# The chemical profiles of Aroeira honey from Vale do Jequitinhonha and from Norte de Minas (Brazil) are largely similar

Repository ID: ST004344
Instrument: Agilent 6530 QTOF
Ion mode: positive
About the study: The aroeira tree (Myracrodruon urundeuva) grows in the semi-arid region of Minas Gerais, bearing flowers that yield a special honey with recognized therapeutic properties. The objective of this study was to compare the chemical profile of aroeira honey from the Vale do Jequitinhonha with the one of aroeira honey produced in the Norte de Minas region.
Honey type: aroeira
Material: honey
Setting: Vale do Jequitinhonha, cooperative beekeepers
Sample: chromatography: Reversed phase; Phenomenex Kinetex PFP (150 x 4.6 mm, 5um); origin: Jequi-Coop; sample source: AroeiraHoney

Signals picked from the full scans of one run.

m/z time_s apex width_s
376.100 508 1.5e3 5
179.071 508 1.1e3 4
507.266 508 1.5e3 6
188.068 508 1.3e3 3
116.071 509 1.8e3 5
329.173 509 1.4e3 5
279.163 509 1.1e3 6
137.059 509 1.9e3 8
329.170 509 1.5e3 8
316.117 509 1.1e3 5
112.955 510 1.9e3 26
211.085 510 1.7e3 5
375.151 510 1.3e3 5
279.132 510 1.4e3 4
309.122 510 1.4e3 17
124.041 510 1.3e3 12
123.117 510 1.2e3 10
186.151 510 1.2e3 3
264.127 510 1.1e3 10
287.109 511 1.8e3 8
405.151 511 1.5e3 4
451.148 511 1.3e3 4
141.959 511 1.1e3 4
126.967 511 1.1e3 30
107.049 511 1.1e3 8
325.119 511 4.0e3 4
158.154 511 1.1e3 6
324.147 512 1.7e3 6
149.057 512 1.6e3 7
241.096 512 1.5e3 5
122.969 512 1.2e3 15
122.054 512 1.1e3 7
337.141 512 1.2e3 4
169.075 513 3.9e3 4
171.056 513 2.6e3 3
332.133 513 1.9e3 4
334.106 513 1.6e3 17
128.050 513 1.4e3 8
214.086 513 1.1e3 5
335.166 513 1.1e3 13
311.136 513 1.4e3 4
140.957 513 1.3e3 9
245.096 513 1.3e3 6
315.157 513 1.1e3 6
137.964 513 1.1e3 6
333.147 514 1.8e3 5
297.028 514 1.4e3 5
263.140 514 1.3e3 5
111.091 514 1.1e3 12
479.166 514 2.4e3 3
162.055 514 1.7e3 5
135.080 514 1.6e3 6
275.049 515 3.2e3 12
348.125 515 1.1e3 12
551.231 515 3.7e3 4
161.106 515 3.1e3 4
341.021 515 1.9e3 4
527.296 515 1.3e3 4
162.111 515 1.2e3 8
116.063 515 1.2e3 5
127.052 516 1.8e3 4
157.075 516 1.5e3 6
571.286 516 1.3e3 4
153.137 516 1.2e3 16
104.050 516 1.2e3 4
303.146 516 1.1e3 7
469.117 516 1.1e3 3
425.142 516 1.8e3 4
161.080 516 1.5e3 2
103.054 516 1.3e3 7
465.183 517 1.8e3 5
158.084 517 1.4e3 3
140.961 517 1.1e3 3
387.160 517 1.1e3 9
465.188 517 1.9e3 5
136.112 517 1.6e3 13
375.159 517 1.4e3 7
284.186 517 1.4e3 6
201.104 517 1.4e3 4
315.152 517 1.3e3 6
323.195 517 1.1e3 3
225.109 518 2.4e3 5
244.096 518 2.1e3 4
176.071 518 1.9e3 2
533.219 518 1.7e3 4
297.031 518 1.5e3 11
329.175 518 1.4e3 3
365.103 518 1.4e3 6
265.024 518 1.4e3 26
261.129 518 2.5e3 24
228.124 518 2.0e3 4
132.102 518 1.7e3 3
151.075 518 1.4e3 4
133.064 518 1.2e3 5
347.123 519 3.4e3 22
340.166 520 1.2e3 3
385.153 520 2.4e3 7
280.146 520 2.2e3 4
203.074 520 1.3e3 3
405.163 521 2.8e3 4
